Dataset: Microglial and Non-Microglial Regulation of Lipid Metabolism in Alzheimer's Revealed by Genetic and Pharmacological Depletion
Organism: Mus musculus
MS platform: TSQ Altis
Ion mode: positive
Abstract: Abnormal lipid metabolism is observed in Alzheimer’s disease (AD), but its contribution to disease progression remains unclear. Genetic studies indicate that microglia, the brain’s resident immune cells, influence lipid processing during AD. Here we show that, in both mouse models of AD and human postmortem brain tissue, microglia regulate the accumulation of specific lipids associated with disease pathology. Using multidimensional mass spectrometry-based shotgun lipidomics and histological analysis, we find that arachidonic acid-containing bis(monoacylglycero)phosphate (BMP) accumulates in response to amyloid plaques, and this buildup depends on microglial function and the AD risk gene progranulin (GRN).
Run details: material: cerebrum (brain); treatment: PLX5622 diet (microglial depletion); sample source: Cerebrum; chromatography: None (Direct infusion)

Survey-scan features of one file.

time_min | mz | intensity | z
0.40 | 897.8 | 4.3e5 | -
0.40 | 894.5 | 4.0e5 | -
0.40 | 931.5 | 3.5e5 | -
0.40 | 988.1 | 2.9e5 | 1
0.40 | 975.2 | 2.8e5 | -
0.40 | 974.4 | 2.7e5 | -
0.40 | 918.3 | 2.7e5 | -
0.40 | 643.5 | 2.7e5 | -
0.40 | 977.2 | 2.6e5 | -
0.40 | 990.7 | 2.6e5 | -
0.40 | 982.1 | 2.5e5 | -
0.42 | 654.5 | 4.9e5 | -
0.42 | 657.6 | 4.2e5 | -
0.42 | 703.5 | 3.8e5 | -
0.42 | 911.5 | 3.5e5 | -
0.42 | 867.2 | 3.2e5 | -
0.42 | 647.0 | 3.1e5 | -
0.42 | 937.7 | 2.9e5 | -
0.42 | 585.1 | 2.6e5 | -
0.42 | 902.1 | 2.4e5 | -
0.43 | 710.3 | 1.2e6 | -
0.43 | 850.8 | 5.5e5 | -
0.43 | 720.6 | 3.7e5 | -
0.43 | 589.6 | 3.2e5 | -
0.43 | 950.6 | 3.1e5 | -
0.43 | 965.2 | 2.9e5 | -
0.43 | 869.0 | 2.8e5 | -
0.45 | 943.0 | 3.2e5 | -
0.45 | 913.1 | 3.0e5 | -
0.45 | 924.5 | 2.9e5 | -
0.45 | 936.0 | 2.7e5 | -
0.45 | 961.1 | 2.4e5 | -
0.47 | 914.0 | 5.7e5 | -
0.47 | 719.7 | 3.8e5 | -
0.47 | 993.5 | 3.2e5 | 1
0.47 | 872.2 | 3.2e5 | -
0.47 | 999.0 | 2.7e5 | -
0.47 | 634.1 | 2.4e5 | -
0.48 | 687.8 | 4.7e5 | -
0.48 | 898.6 | 4.6e5 | -
